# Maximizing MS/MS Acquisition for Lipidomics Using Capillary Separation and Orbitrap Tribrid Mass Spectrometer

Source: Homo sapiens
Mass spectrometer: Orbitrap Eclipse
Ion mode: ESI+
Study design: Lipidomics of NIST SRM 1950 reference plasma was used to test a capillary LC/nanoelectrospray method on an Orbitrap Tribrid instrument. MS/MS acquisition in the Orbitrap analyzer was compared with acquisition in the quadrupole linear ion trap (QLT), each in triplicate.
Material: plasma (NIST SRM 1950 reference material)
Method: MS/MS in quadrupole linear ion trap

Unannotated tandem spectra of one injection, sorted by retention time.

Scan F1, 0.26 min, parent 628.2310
major (>50%) | 223.1450,226.9170,239.0640,297.0221,298.9280
moderate (15-50%) | 166.9751,221.0610,226.0790,240.2490,240.9631,242.0200,295.0700,301.0910,345.0271,355.2931,370.0650,371.0601,371.4150,373.1790,393.6991,411.6570,530.3171

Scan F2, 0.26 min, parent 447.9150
major (>50%) | 99.0760,208.8570,361.9870
moderate (15-50%) | 91.0410,209.2120,320.8371
minor (<15%) | 91.9930,149.9950,166.9980,211.0710,224.1540,225.0851,251.7211,285.8690,307.0121,312.0650,343.9120,345.0590,360.9590,361.4020,388.0470,431.1030

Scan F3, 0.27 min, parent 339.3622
major (>50%) | 56.9600,70.9760,85.0600,97.0090
moderate (15-50%) | 54.9350,69.0720,83.1091,111.0811,114.9200,129.0401,228.9320,240.9830,275.1320,279.0110,321.2591
minor (<15%) | 106.9581,130.8911,142.9920,215.8390,276.3410,303.1351,320.8220

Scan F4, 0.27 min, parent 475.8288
major (>50%) | 221.1060,225.0511,239.0440,295.1331,299.1150,369.1090
moderate (15-50%) | 149.0011,167.0491,281.1100,313.1120
minor (<15%) | 91.0380,226.9390,284.8910,285.3040,354.9790,387.0601

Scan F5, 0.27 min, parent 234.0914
major (>50%) | 111.0470,155.0441,173.0670,217.1100
moderate (15-50%) | 83.0090
minor (<15%) | 54.9101,56.9800,68.9780,70.8840,84.0181,84.9181,89.0471,92.9970,101.0910,116.9960,122.0400,147.0921,156.9610,179.2281,199.0050,206.0841,216.0410

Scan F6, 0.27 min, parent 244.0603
major (>50%) | 54.9341,83.0490
moderate (15-50%) | 73.0240,159.9391
minor (<15%) | 56.9170,57.9090,84.9790,95.1140,111.9611,113.9331,120.9960,129.9320,131.8820,141.9221,157.9950,162.0341,162.9411,169.9831,181.1070,188.0421,216.0180,226.1300

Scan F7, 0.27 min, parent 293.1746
major (>50%) | 225.0840
moderate (15-50%) | 73.0210,90.9540,227.0370
minor (<15%) | 57.0091,228.9160

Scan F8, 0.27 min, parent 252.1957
major (>50%) | 252.1930
moderate (15-50%) | 56.9220,58.9571,149.0341,195.9440,235.0721
minor (<15%) | 59.9470,87.0190,95.0131,95.9780,101.0130,135.9771,139.8930,149.9250,150.8930,153.0270,191.9730,193.0831,206.1850,223.9220,228.9140,234.1261

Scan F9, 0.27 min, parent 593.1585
major (>50%) | 64.9681,356.0290,458.1431
moderate (15-50%) | 89.0300,90.8921,161.0670,231.7661,239.1970,254.1621,283.3460,286.1400,289.9830,307.1151,321.1930,346.3180,364.7410,481.4011,495.4940,501.6870,558.8620,562.6070,566.9630

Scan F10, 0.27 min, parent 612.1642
major (>50%) | 355.1330,357.0920
moderate (15-50%) | 223.0420,298.8670,299.2021
minor (<15%) | 72.9860,149.0791,221.0650,222.0311,239.1900,241.2290,281.0440,284.8960,285.3350,299.8480,300.2240,301.0970,356.0230,356.3600,373.9271,416.9580,420.9080

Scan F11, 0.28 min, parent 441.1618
major (>50%) | 99.0051
moderate (15-50%) | 352.0920
minor (<15%) | 315.0360,397.4151,423.0031,423.4270

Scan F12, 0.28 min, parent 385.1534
major (>50%) | 224.9200,227.0520
moderate (15-50%) | 72.9430,91.0150,149.0220,221.1181,223.1131,225.9821,229.0540,238.9340,241.0460,297.0481,299.1510,301.0701
minor (<15%) | 75.0391,150.9120,161.8491,167.0291,168.0831,169.0290,240.1090,298.1180

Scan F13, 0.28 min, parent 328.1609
major (>50%) | 221.0560,239.0350
moderate (15-50%) | 98.9450,225.0081
minor (<15%) | 56.9351,69.0571,70.9550,73.0771,83.0040,85.0230,91.0370,109.0630,111.1470,114.0490,154.0990,174.9571,233.0190,242.9070,252.2211,281.9210,309.9780,310.3110

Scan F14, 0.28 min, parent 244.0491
major (>50%) | 54.9580,83.0311
moderate (15-50%) | 72.9650,159.9111
minor (<15%) | 58.0220,68.9641,112.0610,129.9901,131.9920,141.0911,141.8760,157.9440,161.9021,163.1161,169.1460,170.0371,188.0020,215.9700,225.8241,226.2070

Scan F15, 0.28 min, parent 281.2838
major (>50%) | 267.0230
moderate (15-50%) | 57.0810,73.0340,91.0751,95.0690,123.1520,150.9401,163.0830,264.8621
minor (<15%) | 66.9520,69.0340,71.0431,81.0290,83.0690,85.0480,97.0810,148.9870,150.0150,159.0920,161.1851,225.1621,245.2080

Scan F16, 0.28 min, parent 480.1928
major (>50%) | 223.1080,225.0320,227.0201,297.0511,298.1970,298.9570,300.9280,302.0400,302.7800,372.9901
moderate (15-50%) | 149.1901,150.9331,166.9821,225.8211,229.0810,239.0920,285.1470,299.3350,299.7330,411.6731,463.2540,480.1920

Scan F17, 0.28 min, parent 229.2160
major (>50%) | 100.0940
minor (<15%) | 54.9570,68.9881,73.0370,83.0331,87.9680,95.0861,97.0700,108.0331,108.9670,114.0120,115.0210,123.1070,142.0420,150.9001

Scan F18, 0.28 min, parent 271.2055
major (>50%) | 88.0670,99.0860,130.0440,142.0190
moderate (15-50%) | 54.9210,56.9990,70.8910,109.1071,123.0510,146.9841,159.0311,228.9070,253.1250
minor (<15%) | 83.0290,95.0170,100.9181,130.9870,134.9490,155.0160,160.9450,197.2191,227.1750

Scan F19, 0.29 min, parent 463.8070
major (>50%) | 361.0020
moderate (15-50%) | 73.0530,91.0140,343.2211,359.0290,359.9190,425.6880,431.0941
minor (<15%) | 64.9460,74.9551,151.0530,326.7280,327.6770,340.8811,342.7631,358.6760,389.7210,407.4560,407.8420,408.2821,413.8530,431.5060

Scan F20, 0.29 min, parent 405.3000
major (>50%) | 149.0170
moderate (15-50%) | 71.0870,221.9751,223.9931,224.8590,226.0301,226.9480,228.0090,241.1900,242.1670,296.0441,296.9380,298.0821,299.9540,301.0630
minor (<15%) | 85.1000,99.0700,137.0570,167.8820,221.1760,295.3650,387.1651

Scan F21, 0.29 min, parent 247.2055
major (>50%) | 224.0540
moderate (15-50%) | 71.0650,100.0381,149.0600
minor (<15%) | 56.9980,58.9421,69.0190,69.9690,93.1000,95.0400,109.0531,115.0950,115.9111,120.9830,123.0700,145.0280,147.0301,158.9531,172.9561,176.9830,219.0380,229.2700

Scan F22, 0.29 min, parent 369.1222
major (>50%) | 72.9641,91.1080,111.0490,128.9740,285.9670
moderate (15-50%) | 56.9130,73.9310,92.0291,101.0930,112.0011,129.9590,147.0461,148.0490,148.8430,150.0290,269.9160,285.0150,300.0540,301.9810,356.2210
minor (<15%) | 71.1030,167.9720

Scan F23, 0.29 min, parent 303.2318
major (>50%) | 99.0710,99.9800
moderate (15-50%) | 56.9690,95.0360,101.9831,109.1180,111.1511,123.1630,162.9410,174.9560,212.9470,214.0220,285.0860
minor (<15%) | 81.1030,135.0000,137.0570,142.1001,146.8770,170.9840,173.0991,215.9581,231.1840

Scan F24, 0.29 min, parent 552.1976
major (>50%) | 221.1010,223.1860,239.0361,241.0370
moderate (15-50%) | 149.0080,167.0720,225.0681,225.9860,227.0161,240.0361,295.0521,297.0470,298.9290,300.0380,301.0630,356.9930,369.0360,370.9790,371.3961
minor (<15%) | 72.9640,222.1490,296.0460

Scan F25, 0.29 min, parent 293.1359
major (>50%) | 100.9741
minor (<15%) | 42.9051,56.9750,58.9610,81.0800,82.9870,95.0720,123.1240,135.0220,149.0471,162.9721,177.0331,180.8651,187.0160,209.1480,217.1870,219.2790,222.0391,224.9771,237.0330,257.3060,275.1690

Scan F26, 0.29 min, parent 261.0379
major (>50%) | 109.0420,149.0531
moderate (15-50%) | 57.0060,71.1051,81.0230,95.0781,107.0950,112.9560,120.9610,128.1111,129.9401,142.9971,147.0861,155.0270,159.9400,163.0021,201.0861,203.0760,215.9301,216.9640,218.9411,243.0931

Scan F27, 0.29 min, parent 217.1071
major (>50%) | 95.0210
moderate (15-50%) | 77.0130,105.0731,140.9960
minor (<15%) | 203.1610

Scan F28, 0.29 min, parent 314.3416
major (>50%) | 91.0370,92.0680,225.0760
moderate (15-50%) | 54.9711,81.0660,148.9910,150.0220
minor (<15%) | 57.0260,79.0180,97.0440,99.0360,125.0351,153.0731,225.8030,226.1520

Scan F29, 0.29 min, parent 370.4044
major (>50%) | 149.0220,150.0260,167.0070,168.0200,300.0490
moderate (15-50%) | 282.0590,299.0190,328.0641
minor (<15%) | 56.9760,69.0940,70.9750,73.0370,74.0901,91.0060,111.0790,225.0080,226.0200,239.0901,281.1020,284.0681,327.1080,327.7100

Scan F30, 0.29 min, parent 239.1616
major (>50%) | 222.0620
moderate (15-50%) | 56.9040,58.9481,72.9160,91.0100,133.1370,158.1730,184.0730,216.9651
minor (<15%) | 90.0430,92.9381,97.8660,105.1140,106.0481,110.9800,111.9890,117.0690,144.9460,163.9780,168.0560,182.0491,194.9890

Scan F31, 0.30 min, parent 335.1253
major (>50%) | 148.9320
moderate (15-50%) | 85.1130,121.0141,241.0221
minor (<15%) | 56.9760,71.0540,83.0511,105.0010,111.0520,118.0810,123.0820,124.9490,128.9551,180.9501,197.0881,202.9701,256.8970,258.0670,263.0710,266.7750,274.8830,317.1360

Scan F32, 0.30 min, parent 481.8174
major (>50%) | 407.9290
moderate (15-50%) | 91.0610,172.9080,256.0890,303.8570,308.9810,331.7480,361.1480,368.9880,370.0710,373.0420,389.9021,399.4761,411.1430,413.8730,416.2750,422.3611,425.9910,436.0261,446.2210,463.8240,464.1810

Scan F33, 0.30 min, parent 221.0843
major (>50%) | 149.0320
moderate (15-50%) | 73.1010,91.0790
minor (<15%) | 56.9650,68.9980,75.0270,89.0560,91.9881,93.0560,95.0540,99.0020,105.0931,109.0730,111.0170,121.0810,123.0420,135.0761,165.0531,177.1710,205.0271,209.1290

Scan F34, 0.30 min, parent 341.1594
major (>50%) | 73.0540,91.0311,98.9901
moderate (15-50%) | 54.9560,324.9230
minor (<15%) | 56.9910,75.0690,81.0240,93.0351,108.9651,193.0500,252.9230,269.2290,295.2690,305.2010

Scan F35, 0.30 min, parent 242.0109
major (>50%) | 157.9050
moderate (15-50%) | 71.0410,86.0480,88.0550,114.0651,126.1440,140.0920,159.9931,175.9050,214.0010,215.9601,224.1460
minor (<15%) | 56.9330,67.0030,106.9330,112.0460,130.1161,136.1540,142.0371,172.1580,200.0371,224.8351

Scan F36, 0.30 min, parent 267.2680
major (>50%) | 56.9090,85.0111,95.0300,98.9490,108.9830,249.0410
moderate (15-50%) | 69.0340,70.9540,121.0460,123.0720,133.1281,137.1410,143.0981,146.9260,151.1450,162.8391,203.2220,211.0021,225.2451,231.0891,239.0531,244.0961

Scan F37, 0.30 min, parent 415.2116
major (>50%) | 119.0270,344.9480
moderate (15-50%) | 72.9850,91.0711
minor (<15%) | 96.9541,100.8681,111.0960,135.1030,137.1441,187.1270,187.8870,255.1621,257.0691,300.9270,341.0550,386.8890,390.9190,397.0451

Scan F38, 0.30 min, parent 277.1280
major (>50%) | 235.1970
moderate (15-50%) | 56.9861,157.0270,158.9900,183.0650,221.1800
minor (<15%) | 55.0051,68.9781,89.1131,95.0381,99.0571,109.0151,121.0091,122.9760,133.0540,146.9890,161.1071,173.0110,178.9861,191.0100,203.1091,217.0581

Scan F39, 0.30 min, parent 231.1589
major (>50%) | 68.9830,109.0170,121.0160,147.0051,149.0280,160.9381,185.0380,213.1910
moderate (15-50%) | 106.9700,110.9721,128.9500,136.9761,142.0461,143.0170,144.0241,151.0821,159.0030,166.8590,171.0141,173.1931,189.1680,212.8270

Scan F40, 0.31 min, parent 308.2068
major (>50%) | 101.0110
moderate (15-50%) | 57.0570,58.9830,116.9270,121.0161
minor (<15%) | 73.0060,87.0560,89.0981,90.9750,97.0871,110.9790,112.8481,115.0260,122.0700,128.9610,147.0930,150.0500,225.9740,247.2661,249.1690,280.1110,290.0070

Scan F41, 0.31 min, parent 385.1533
major (>50%) | 129.0180
moderate (15-50%) | 101.0910,110.9970,147.0130,227.0050
minor (<15%) | 56.9690,70.9970,90.9910,221.2290,221.9251,225.8871,227.9100,229.0820,241.8011,242.1851,247.1140,248.0661,284.8941,298.0201,300.0370,355.1081,371.3430

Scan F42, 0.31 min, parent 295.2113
major (>50%) | 224.9391
moderate (15-50%) | 72.9641,91.1151,227.0540
minor (<15%) | 57.0021,229.0480

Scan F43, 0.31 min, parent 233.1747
major (>50%) | 58.9580,69.0251,92.9440,159.0070,163.1450,173.0580,175.2050,177.0640,215.0880
moderate (15-50%) | 95.0860,99.1210,106.9040,121.1130,123.0840,128.9441,131.0561,134.9320,145.0551,149.1020,191.0980,202.9431,205.2291

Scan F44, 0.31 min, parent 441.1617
major (>50%) | 98.9600
moderate (15-50%) | 353.0660
minor (<15%) | 58.9770,100.0440,101.1350,117.1361,216.7741,233.2951,247.9050,273.1240,280.0940,282.8720,301.0380,316.0351,328.1420,358.0261,374.6891,381.6660,397.0490,413.8971,424.0920,424.4530

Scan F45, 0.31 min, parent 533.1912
major (>50%) | 221.0840,225.0551,239.0350,240.0060
moderate (15-50%) | 73.0830,149.0100,150.0331,167.0430,222.0060,226.0290,296.0330,298.8711,300.0230
minor (<15%) | 70.0750,91.0691,167.8840,281.1691,282.1571,300.3630,313.9300,369.8550,393.4730

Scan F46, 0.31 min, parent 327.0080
major (>50%) | 221.0141,239.0820
moderate (15-50%) | 98.9450,224.9900
minor (<15%) | 57.0440,68.9601,73.0491,90.9820,95.1221,125.0790,153.0080,153.9301,166.9250,174.8710,181.1731,226.7880,230.0581,233.9450,251.1900,263.8730,281.8850,282.2620

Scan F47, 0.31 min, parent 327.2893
major (>50%) | 99.0151
moderate (15-50%) | 152.9980,233.0231
minor (<15%) | 57.0120,58.9580,67.0710,68.9570,80.9670,85.0700,95.0770,109.1470,123.1211,137.0441,151.8711,170.9560,175.0140,183.0451,214.9890,228.0401,229.0490,250.8850,309.3780

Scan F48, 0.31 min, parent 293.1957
major (>50%) | 56.9741,101.1220,149.9871,156.9990,171.0430,276.1981
moderate (15-50%) | 58.9180,102.0121,107.0181,148.9520,160.9420,164.0011,183.0101,195.2390,218.1710,220.8781,221.9460,237.9290,238.3021,250.1260,251.3150,258.9391

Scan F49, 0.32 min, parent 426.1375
major (>50%) | 229.0260
moderate (15-50%) | 270.9920,349.0581
minor (<15%) | 58.9150,98.8780,100.9910,114.0960,117.0841,140.1131,159.0410,222.1590,230.9341,279.1831,288.8481,289.2411,321.0920,336.1690,337.0410,340.3061,361.1820,406.2420,407.4650

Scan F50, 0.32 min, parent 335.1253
major (>50%) | 101.0770,113.0600,144.9371,149.1271,150.0980,155.9950,201.8960,289.7840,303.0930,325.9750
moderate (15-50%) | 64.9300,85.0601,95.0461,136.9780,157.1361,182.7980,198.9480,207.0281,226.2351,258.9710,268.0861,301.1320

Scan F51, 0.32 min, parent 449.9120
major (>50%) | 99.0461
moderate (15-50%) | 208.8270,210.7770,320.8081,342.8690,354.9730,415.0800
minor (<15%) | 92.8791,124.9591,170.8280,209.2050,211.1450,284.8490,320.0090,323.0720,362.0441,362.7491,364.9370,381.8741,387.2861,397.8660,404.3851

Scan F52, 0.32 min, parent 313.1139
major (>50%) | 54.9240,91.0441,92.0611,225.0670
moderate (15-50%) | 81.0360,149.0010,149.9731
minor (<15%) | 57.0201,79.1060,97.0690,99.1021,100.0980,125.0911,153.1200,226.1250

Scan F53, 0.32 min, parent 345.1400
major (>50%) | 222.0530
moderate (15-50%) | 204.0470
minor (<15%) | 56.9351,64.9130,72.8870,90.9910,95.0310,98.8861,108.9081,128.9450,135.0761,147.0301,150.9520,164.9580,203.1521,219.0290,283.2430,284.9670,291.9301,299.0391,327.2180,328.0230

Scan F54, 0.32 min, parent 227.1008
major (>50%) | 54.9321
moderate (15-50%) | 72.9741,83.0620
minor (<15%) | 57.0230,94.9970,107.0740,121.0120,123.0011,209.1360

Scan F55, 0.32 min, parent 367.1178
major (>50%) | 244.0120
moderate (15-50%) | 58.9131,84.9520,226.0020
minor (<15%) | 68.9950,72.9741,95.0391,108.9801,114.9620,136.9501,178.0801,184.8571,233.1731,244.9090,261.9281,268.9540,296.7440,306.9350,317.0140,346.7180,348.9870,350.0720

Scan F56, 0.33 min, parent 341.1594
major (>50%) | 72.9731,105.0750,163.0970,220.0121
moderate (15-50%) | 91.0171,93.0130,100.9240,201.9701
minor (<15%) | 56.9440,75.0840,92.0080,98.8740,111.1260,123.0740,133.0730,149.1680,242.7830,243.1670,253.2700,325.0470,325.4040,326.8510

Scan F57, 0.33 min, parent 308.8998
major (>50%) | 58.9730
minor (<15%) | 56.9580,70.9801,83.0410,90.9520,96.9221,113.1131,117.0780,120.8680,122.9390,128.9920,147.1420,153.0960,161.1071,185.1631,207.0610,235.0700,249.0800,263.1640,264.9200,280.9661,284.7590

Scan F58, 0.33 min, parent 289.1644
major (>50%) | 99.0741
moderate (15-50%) | 54.9001,82.9891,90.9290,147.0980,163.0121,271.1920
minor (<15%) | 69.0661,95.1040,100.0731,107.0940,109.0151,123.1450,135.0560,149.1370,158.9731,172.9831,191.1300,219.2121,227.1531,228.8180,243.0971

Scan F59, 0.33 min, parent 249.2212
major (>50%) | 161.0420,193.1510
moderate (15-50%) | 58.9530,118.0740,231.0721
minor (<15%) | 54.9221,68.9681,105.0011,109.0960,120.9650,133.1060,135.1351,136.9960,144.8330,146.9850,159.0250,160.0060,163.1501,173.0731,174.9910,189.0650,222.8370

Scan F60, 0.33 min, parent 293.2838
major (>50%) | 101.0660
moderate (15-50%) | 58.9351,149.0190
minor (<15%) | 56.9711,71.0180,81.0310,95.1051,97.0720,102.0260,109.0530,121.0271,133.1530,137.1091,151.1651,153.0540,177.1470,199.1560,207.1180,233.0941,237.1470,257.1971,275.1850
